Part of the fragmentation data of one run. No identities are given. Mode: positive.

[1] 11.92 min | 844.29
273.65 ... 2
279.78 ... 3
332.02 ... 7
358.82 ... 13
383.17 ... 4
400.91 ... 3
442.40 ... 2
443.84 ... 26
444.75 ... 7
467.54 ... 2
468.18 ... 2
486.08 ... 59
494.97 ... 3
512.58 ... 4
525.85 ... 3
560.81 ... 3
571.05 ... 33
573.72 ... 2
574.88 ... 4
592.52 ... 2
597.88 ... 2
601.94 ... 3
659.24 ... 2
699.22 ... 2
707.01 ... 7
717.24 ... 3
725.08 ... 15
728.81 ... 2
730.03 ... 2
741.08 ... 3
759.08 ... 2
799.20 ... 3
806.64 ... 3
825.14 ... 11
826.13 ... 100
827.04 ... 2

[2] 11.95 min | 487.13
145.05 ... 3
163.22 ... 3
182.56 ... 3
199.78 ... 4
208.77 ... 3
220.78 ... 4
232.97 ... 17
234.84 ... 5
242.88 ... 7
250.89 ... 16
262.87 ... 3
268.71 ... 5
275.18 ... 10
303.22 ... 3
304.83 ... 3
316.86 ... 6
324.97 ... 100
331.09 ... 5
332.79 ... 6
335.35 ... 4
341.06 ... 18
359.00 ... 21
367.00 ... 17
377.19 ... 11
379.07 ... 14
390.99 ... 4
395.16 ... 5
397.17 ... 7
408.87 ... 4
415.00 ... 26
421.06 ... 6
423.22 ... 7
433.04 ... 36
451.06 ... 40
468.29 ... 5
468.93 ... 38

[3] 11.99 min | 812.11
265.72 ... 1
269.81 ... 8
316.83 ... 4
344.84 ... 13
358.97 ... 1
382.95 ... 6
415.71 ... 2
429.89 ... 84
468.03 ... 14
542.89 ... 100
613.98 ... 1
668.79 ... 1
697.04 ... 2
750.32 ... 1
794.07 ... 26

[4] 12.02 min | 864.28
499.98 ... 4
520.99 ... 4
568.43 ... 4
569.07 ... 3
580.11 ... 3
594.91 ... 7
609.12 ... 24
610.05 ... 4
613.30 ... 2
622.26 ... 2
662.20 ... 14
664.19 ... 3
681.17 ... 3
693.73 ... 2
706.27 ... 3
710.29 ... 99
711.18 ... 9
724.12 ... 28
725.28 ... 9
731.20 ... 4
748.88 ... 4
750.26 ... 8
761.25 ... 100
762.27 ... 20
764.59 ... 6
782.15 ... 6
792.04 ... 3
816.28 ... 70
817.31 ... 20
818.32 ... 26
834.40 ... 2
835.14 ... 3
845.55 ... 3
846.23 ... 17
847.43 ... 3
864.26 ... 55

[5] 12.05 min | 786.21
243.83 ... 2
276.18 ... 3
330.94 ... 5
358.96 ... 33
389.05 ... 2
410.16 ... 2
427.88 ... 17
430.10 ... 1
443.91 ... 100
512.78 ... 2
542.88 ... 70
580.19 ... 4
583.91 ... 2
598.07 ... 3
605.06 ... 2
633.88 ... 1
653.37 ... 3
679.21 ... 1
754.28 ... 1
768.15 ... 53

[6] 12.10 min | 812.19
269.90 ... 6
316.85 ... 4
323.67 ... 1
344.86 ... 21
382.95 ... 8
429.18 ... 1
429.89 ... 74
467.90 ... 11
542.90 ... 100
697.12 ... 3
794.18 ... 13

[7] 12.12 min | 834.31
564.82 ... 3
583.11 ... 4
591.37 ... 1
680.20 ... 100
681.20 ... 27
834.20 ... 57

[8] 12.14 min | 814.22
270.06 ... 3
270.92 ... 3
344.89 ... 10
345.81 ... 12
346.90 ... 3
373.01 ... 2
382.89 ... 2
384.04 ... 2
429.93 ... 36
430.91 ... 42
431.99 ... 13
444.95 ... 3
468.05 ... 7
469.07 ... 8
479.13 ... 1
542.84 ... 47
543.88 ... 100
544.92 ... 25
585.09 ... 1
596.88 ... 2
614.93 ... 1
692.89 ... 1
698.19 ... 4
795.07 ... 25
796.20 ... 5

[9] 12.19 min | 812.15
269.87 ... 6
316.91 ... 5
344.91 ... 25
383.00 ... 5
429.85 ... 84
467.95 ... 10
542.89 ... 100
794.17 ... 10

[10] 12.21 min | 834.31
565.08 ... 2
565.99 ... 1
583.18 ... 4
584.20 ... 2
589.11 ... 1
591.19 ... 1
679.62 ... 4
680.23 ... 100
681.24 ... 26
815.39 ... 1
834.21 ... 55

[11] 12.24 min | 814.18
269.84 ... 7
270.98 ... 2
344.83 ... 10
345.46 ... 1
346.08 ... 12
346.96 ... 2
358.76 ... 2
372.83 ... 1
382.97 ... 4
383.93 ... 5
429.27 ... 1
429.93 ... 38
430.93 ... 46
431.90 ... 4
444.76 ... 2
453.99 ... 1
454.81 ... 2
468.07 ... 7
469.00 ... 8
542.88 ... 59
543.92 ... 100
544.88 ... 17
598.96 ... 1
677.33 ... 2
698.23 ... 2
781.97 ... 2
795.23 ... 21
796.26 ... 4

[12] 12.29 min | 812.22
269.85 ... 5
316.91 ... 1
323.75 ... 1
344.91 ... 23
358.89 ... 5
368.87 ... 1
383.04 ... 7
429.93 ... 83
443.83 ... 20
453.97 ... 4
468.01 ... 8
542.86 ... 100
565.88 ... 1
571.04 ... 2
697.02 ... 5
794.06 ... 15

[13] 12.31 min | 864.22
546.65 ... 1
594.99 ... 6
606.98 ... 1
613.13 ... 3
650.16 ... 1
662.29 ... 7
663.18 ... 1
664.25 ... 2
710.18 ... 58
711.14 ... 14
712.39 ... 3
749.38 ... 1
761.25 ... 100
762.26 ... 3
794.79 ... 1
809.20 ... 6
816.25 ... 70
817.29 ... 8
818.20 ... 14
819.05 ... 6
832.35 ... 1
864.29 ... 22

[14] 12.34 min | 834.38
359.87 ... 1
411.89 ... 5
424.75 ... 1
455.70 ... 2
456.79 ... 5
461.89 ... 3
462.87 ... 7
465.90 ... 1
565.87 ... 1
580.21 ... 2
582.88 ... 6
583.50 ... 6
590.26 ... 5
591.28 ... 1
592.09 ... 6
592.88 ... 7
593.77 ... 2
607.43 ... 1
611.99 ... 1
617.02 ... 2
680.15 ... 91
681.16 ... 42
693.80 ... 2
707.86 ... 7
709.15 ... 7
718.99 ... 6
729.96 ... 1
731.19 ... 2
736.93 ... 2
740.03 ... 1
744.36 ... 1
795.97 ... 5
815.23 ... 2
816.43 ... 1
834.18 ... 100

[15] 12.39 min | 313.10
93.00 ... 1
94.90 ... 15
96.78 ... 4
98.68 ... 2
108.82 ... 12
112.65 ... 2
122.83 ... 10
124.56 ... 3
125.32 ... 3
136.81 ... 8
138.52 ... 3
139.26 ... 2
150.66 ... 3
154.82 ... 1
159.07 ... 2
162.87 ... 1
164.55 ... 5
165.70 ... 2
182.82 ... 1
213.74 ... 3
220.27 ... 4
220.94 ... 2
238.80 ... 43
239.97 ... 1
241.31 ... 3
256.97 ... 3
279.54 ... 2
296.03 ... 5
296.99 ... 15
297.61 ... 100
298.58 ... 2
312.96 ... 10

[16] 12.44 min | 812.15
242.59 ... 2
243.86 ... 1
269.90 ... 5
276.13 ... 2
316.95 ... 1
330.89 ... 1
344.82 ... 2
358.96 ... 8
369.07 ... 11
376.16 ... 1
429.86 ... 11
437.13 ... 2
443.84 ... 50
453.95 ... 55
466.95 ... 2
467.84 ... 3
483.21 ... 1
515.31 ... 2
542.70 ... 25
557.00 ... 4
568.19 ... 2
570.06 ... 6
570.98 ... 100
582.16 ... 9
666.83 ... 2
675.32 ... 2
697.04 ... 12
709.32 ... 2
750.22 ... 5
753.78 ... 3
764.44 ... 3
765.18 ... 1
768.48 ... 1
779.96 ... 2
792.88 ... 1
794.11 ... 77

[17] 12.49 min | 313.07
94.83 ... 11
95.77 ... 1
96.75 ... 3
98.83 ... 1
108.78 ... 12
112.43 ... 1
117.03 ... 1
122.90 ... 9
124.73 ... 2
125.57 ... 1
134.68 ... 2
136.75 ... 6
150.94 ... 5
153.34 ... 1
164.91 ... 3
220.83 ... 2
227.46 ... 1
238.80 ... 29
241.56 ... 1
255.99 ... 1
257.01 ... 3
279.54 ... 3
295.85 ... 4
296.46 ... 2
297.54 ... 100
298.70 ... 2
313.01 ... 9

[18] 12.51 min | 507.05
176.56 ... 6
194.87 ... 100
195.48 ... 3
202.95 ... 2
206.94 ... 2
217.45 ... 6
218.34 ... 2
228.18 ... 5
234.49 ... 5
235.43 ... 41
237.47 ... 4
268.81 ... 6
297.59 ... 4
309.59 ... 2
313.00 ... 52
352.13 ... 5
393.79 ... 2
487.75 ... 1
489.04 ... 36
507.25 ... 2

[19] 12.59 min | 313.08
94.88 ... 16
96.13 ... 2
96.83 ... 2
102.73 ... 1
108.83 ... 11
110.74 ... 2
112.58 ... 1
122.87 ... 10
124.67 ... 3
136.83 ... 9
138.73 ... 1
148.89 ... 1
150.72 ... 3
154.80 ... 2
163.00 ... 1
164.83 ... 3
213.43 ... 2
220.85 ... 5
227.43 ... 3
238.77 ... 32
241.40 ... 3
255.03 ... 1
256.90 ... 3
263.80 ... 1
295.22 ... 2
296.61 ... 8
297.58 ... 100
298.50 ... 3
313.17 ... 4

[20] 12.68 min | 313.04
94.85 ... 14
96.78 ... 6
98.81 ... 1
108.84 ... 12
110.87 ... 1
116.85 ... 1
120.88 ... 1
122.83 ... 10
124.69 ... 4
136.86 ... 6
138.80 ... 4
143.50 ... 1
150.77 ... 4
154.62 ... 1
164.87 ... 3
179.04 ... 2
213.61 ... 2
220.81 ... 1
227.53 ... 2
238.79 ... 28
255.54 ... 2
256.98 ... 4
269.74 ... 1
279.27 ... 1
295.45 ... 4
296.79 ... 15
297.61 ... 100
298.73 ... 2
309.19 ... 1
313.11 ... 8

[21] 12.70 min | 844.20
321.91 ... 2
344.93 ... 3
362.87 ... 5
389.98 ... 3
395.24 ... 1
396.42 ... 1
397.10 ... 17
399.23 ... 2
430.04 ... 2
447.94 ... 83
464.16 ... 4
468.69 ... 2
481.01 ... 2
481.96 ... 18
499.16 ... 3
564.01 ... 3
575.05 ... 100
584.12 ... 4
591.24 ... 10
602.07 ... 11
608.16 ... 2
614.14 ... 7
632.16 ... 4
641.18 ... 11
657.18 ... 4
711.18 ... 4
717.17 ... 9
723.09 ... 8
729.03 ... 3
741.14 ... 15
759.13 ... 20
796.85 ... 2
798.98 ... 2
808.10 ... 4
826.11 ... 51
826.79 ... 2

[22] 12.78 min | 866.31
416.20 ... 2
469.98 ... 1
488.03 ... 2
489.11 ... 1
504.09 ... 1
541.10 ... 6
542.19 ... 1
569.23 ... 1
597.13 ... 90
598.16 ... 31
608.84 ... 1
614.98 ... 2
640.42 ... 1
681.28 ... 2
682.30 ... 1
712.18 ... 100
713.18 ... 27
723.24 ... 8
724.25 ... 5
750.93 ... 1
848.34 ... 2
849.30 ... 2
866.28 ... 66

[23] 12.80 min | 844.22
362.86 ... 8
397.02 ... 19
429.98 ... 3
447.94 ... 78
464.25 ... 2
481.09 ... 1
481.96 ... 18
498.77 ... 5
517.09 ... 2
530.05 ... 3
546.31 ... 1
547.26 ... 2
574.32 ... 6
575.00 ... 100
583.93 ... 1
591.11 ... 1
602.21 ... 7
607.16 ... 1
608.13 ... 2
614.12 ... 3
626.11 ... 2
631.97 ... 4
640.96 ... 2
678.96 ... 3
699.00 ... 3
711.13 ... 3
713.04 ... 1
717.10 ... 8
723.15 ... 4
729.06 ... 3
741.22 ... 23
759.17 ... 21
764.30 ... 2
808.17 ... 4
826.21 ... 55

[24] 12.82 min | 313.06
90.84 ... 1
92.88 ... 1
94.87 ... 13
96.75 ... 3
98.38 ... 1
108.87 ... 15
110.87 ... 2
112.54 ... 2
116.94 ... 1
122.86 ... 9
124.80 ... 3
136.77 ... 5
139.00 ... 2
150.74 ... 5
157.10 ... 1
164.92 ... 2
178.63 ... 3
193.42 ... 2
213.56 ... 1
220.93 ... 4
227.75 ... 3
236.76 ... 2
238.20 ... 1
238.86 ... 25
241.52 ... 2
255.87 ... 2
256.99 ... 3
279.08 ... 2
295.51 ... 1
296.35 ... 1
297.53 ... 100
298.71 ... 5
313.03 ... 5

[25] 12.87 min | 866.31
416.05 ... 2
454.13 ... 1
470.20 ... 2
487.96 ... 5
541.07 ... 3
542.28 ... 1
569.35 ... 2
597.14 ... 90
598.18 ... 28
608.17 ... 4
614.94 ... 2
681.15 ... 4
682.43 ... 1
712.20 ... 100
713.17 ... 37
723.30 ... 9
724.28 ... 5
751.15 ... 3
802.18 ... 2
848.26 ... 5
866.25 ... 94

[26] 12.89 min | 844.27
304.58 ... 1
362.88 ... 16
389.86 ... 2
397.10 ... 15
430.04 ... 9
447.93 ... 91
452.64 ... 2
482.00 ... 18
494.19 ... 2
499.07 ... 3
504.18 ... 3
517.04 ... 2
521.84 ... 5
530.20 ... 3
540.09 ... 5
570.45 ... 1
574.99 ... 100
583.96 ... 3
602.11 ... 17
613.92 ... 13
625.56 ... 2
626.28 ... 3
632.29 ... 4
671.03 ... 1
672.51 ... 1
710.99 ... 3
716.77 ... 9
717.38 ... 2
723.07 ... 7
729.15 ... 3
741.16 ... 42
759.11 ... 27
808.34 ... 1
814.14 ... 3
826.22 ... 53
844.23 ... 3

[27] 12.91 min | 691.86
452.79 ... 62
503.09 ... 4
587.79 ... 8
646.74 ... 100
656.06 ... 6
664.26 ... 14

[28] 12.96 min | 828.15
313.88 ... 1
330.85 ... 2
358.92 ... 5
359.88 ... 5
382.96 ... 18
384.06 ... 20
443.93 ... 27
444.93 ... 20
450.23 ... 1
451.14 ... 1
468.05 ... 35
468.95 ... 32
470.11 ... 2
486.15 ... 1
513.88 ... 1
557.04 ... 41
558.02 ... 67
580.99 ... 2
582.05 ... 2
597.68 ... 1
599.07 ... 7
600.14 ... 1
610.10 ... 1
611.04 ... 6
612.05 ... 2
628.07 ... 3
629.08 ... 3
695.42 ... 2
712.10 ... 13
724.11 ... 1
741.99 ... 2
809.14 ... 100
810.18 ... 9

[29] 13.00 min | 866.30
404.30 ... 1
453.93 ... 3
469.89 ... 2
503.93 ... 1
540.95 ... 4
549.69 ... 1
569.43 ... 1
597.13 ... 49
598.07 ... 3
608.16 ... 2
675.22 ... 2
681.04 ... 3
682.22 ... 1
711.25 ... 3
712.16 ... 80
713.13 ... 9
723.28 ... 7
733.18 ... 2
751.12 ... 2
794.38 ... 2
822.19 ... 1
848.53 ... 2
866.28 ... 100

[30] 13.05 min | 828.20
358.73 ... 4
359.66 ... 3
361.07 ... 1
383.04 ... 22
384.08 ... 12
434.29 ... 1
443.85 ... 25
444.90 ... 24
446.17 ... 2
451.13 ... 1
467.99 ... 26
469.01 ... 30
470.23 ... 4
512.86 ... 3
554.99 ... 2
556.94 ... 43
558.00 ... 91
558.97 ... 15
580.94 ... 1
597.91 ... 1
599.03 ... 3
609.90 ... 1
611.14 ... 4
629.00 ... 6
710.99 ... 4
712.19 ... 14
713.09 ... 4
723.29 ... 1
724.08 ... 2
739.40 ... 2
741.93 ... 2
751.27 ... 2
765.35 ... 1
808.46 ... 2
809.17 ... 100
810.20 ... 16

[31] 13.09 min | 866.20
384.27 ... 2
403.20 ... 3
447.87 ... 1
487.76 ... 4
489.05 ... 6
540.99 ... 4
543.05 ... 3
556.83 ... 1
569.21 ... 6
575.03 ... 2
581.30 ... 2
592.86 ... 1
596.12 ... 4
597.03 ... 100
598.09 ... 17
599.13 ... 3
609.02 ... 4
614.80 ... 9
669.01 ... 2
681.19 ... 1
712.15 ... 89
712.99 ... 22
723.57 ... 9
732.11 ... 5
751.86 ... 5
794.26 ... 8
794.93 ... 2
797.65 ... 5
802.28 ... 9
818.95 ... 5
819.63 ... 2
847.29 ... 4
848.01 ... 11
849.24 ... 4
866.27 ... 72

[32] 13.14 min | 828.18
261.99 ... 3
269.85 ... 2
331.49 ... 4
357.39 ... 4
358.94 ... 8
359.96 ... 4
383.07 ... 9
383.99 ... 10
438.49 ... 4
443.83 ... 26
444.89 ... 26
445.80 ... 4
450.25 ... 3
451.26 ... 1
451.87 ... 2
464.99 ... 1
468.01 ... 41
468.98 ... 23
512.76 ... 1
546.08 ... 2
556.92 ... 37
557.96 ... 89
559.04 ... 7
580.22 ... 2
581.17 ... 1
611.20 ... 2
628.18 ... 2
628.93 ... 4
693.99 ... 5
711.96 ... 15
713.19 ... 1
742.04 ... 2
782.62 ... 2
783.39 ... 2
809.15 ... 100
810.13 ... 15

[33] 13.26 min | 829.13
311.15 ... 3
313.95 ... 2
344.92 ... 10
361.09 ... 7
383.18 ... 3
383.91 ... 7
384.88 ... 5
402.02 ... 7
424.61 ... 16
445.03 ... 11
446.04 ... 13
468.06 ... 26
469.38 ... 21
470.20 ... 14
522.10 ... 4
540.55 ... 15
556.85 ... 6
557.88 ... 36
558.98 ... 29
559.81 ... 21
572.29 ... 12
596.06 ... 3
599.86 ... 2
613.91 ... 13
624.32 ... 7
657.86 ... 4
694.93 ... 19
712.19 ... 3
718.07 ... 12
770.77 ... 14
810.20 ... 100
810.95 ... 44
829.15 ... 8

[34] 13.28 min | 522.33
173.96 ... 2
196.86 ... 2
418.41 ... 3
419.14 ... 43
420.14 ... 4
435.09 ... 88
436.15 ... 21
458.95 ... 1
461.89 ... 3
506.16 ... 4
507.60 ... 5
508.30 ... 3
522.13 ... 100

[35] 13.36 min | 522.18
326.58 ... 5
419.04 ... 47
420.06 ... 1
434.35 ... 3
435.09 ... 100
436.24 ... 3
463.06 ... 5
507.74 ... 6
522.17 ... 95

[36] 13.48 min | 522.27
356.89 ... 4
419.15 ... 30
435.12 ... 46
453.53 ... 1
463.01 ... 6
489.18 ... 15
506.79 ... 12
507.46 ... 7
522.10 ... 100

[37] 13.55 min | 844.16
269.64 ... 9
358.51 ... 6
376.89 ... 22
395.74 ... 1
397.02 ... 4
444.00 ... 7
448.03 ... 10
461.91 ... 61
467.85 ... 15
482.33 ... 4
546.66 ... 3
563.24 ... 3
574.90 ... 100
575.53 ... 3
597.72 ... 2
627.23 ... 5
646.39 ... 2
647.93 ... 5
661.81 ... 6
690.01 ... 2
711.06 ... 2
740.85 ... 7
750.41 ... 11
759.00 ... 1
773.07 ... 1
808.12 ... 2
820.88 ... 6
825.05 ... 8
826.18 ... 22
843.98 ... 3

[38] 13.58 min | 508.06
194.65 ... 10
260.85 ... 15
268.78 ... 8
336.65 ... 11
352.98 ... 100
403.77 ... 4
489.89 ... 8

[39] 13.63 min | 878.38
412.00 ... 1
419.14 ... 2
451.41 ... 1
453.36 ... 1
481.96 ... 2
499.97 ... 2
520.22 ... 2
536.93 ... 1
562.87 ... 3
569.14 ... 2
579.09 ... 3
580.17 ... 1
590.88 ... 4
592.11 ... 1
609.09 ... 91
610.07 ... 31
625.32 ... 2
669.11 ... 1
706.22 ... 8
707.08 ... 3
718.24 ... 1
723.55 ... 1
724.18 ... 85
725.15 ... 34
745.12 ... 1
763.05 ... 11
764.10 ... 3
848.47 ... 2
849.28 ... 3
859.72 ... 5
860.37 ... 31
861.24 ... 17
878.24 ... 100

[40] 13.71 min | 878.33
452.19 ... 2
473.34 ... 1
481.92 ... 3
499.99 ... 2
502.17 ... 2
520.26 ... 2
521.19 ... 1
536.88 ... 3
563.22 ... 4
564.25 ... 1
578.99 ... 4
580.29 ... 2
590.98 ... 2
592.04 ... 2
609.06 ... 94
610.08 ... 23
627.07 ... 1
697.17 ... 1
706.17 ... 6
707.10 ... 2
724.14 ... 85
725.16 ... 31
744.77 ... 1
763.23 ... 7
764.17 ... 5
848.36 ... 5
849.28 ... 1
860.24 ... 45
861.24 ... 19
878.24 ... 100

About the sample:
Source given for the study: six distinct collections of cyanobacteria
Mass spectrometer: LCQ Classic
Preparation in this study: Cyanobacterial extracts fractionated into nine fractions by polarity; LC-MS/MS on an LCQ Classic.
Project: Molecular networking as a dereplication strategy-Figure 3
MassIVE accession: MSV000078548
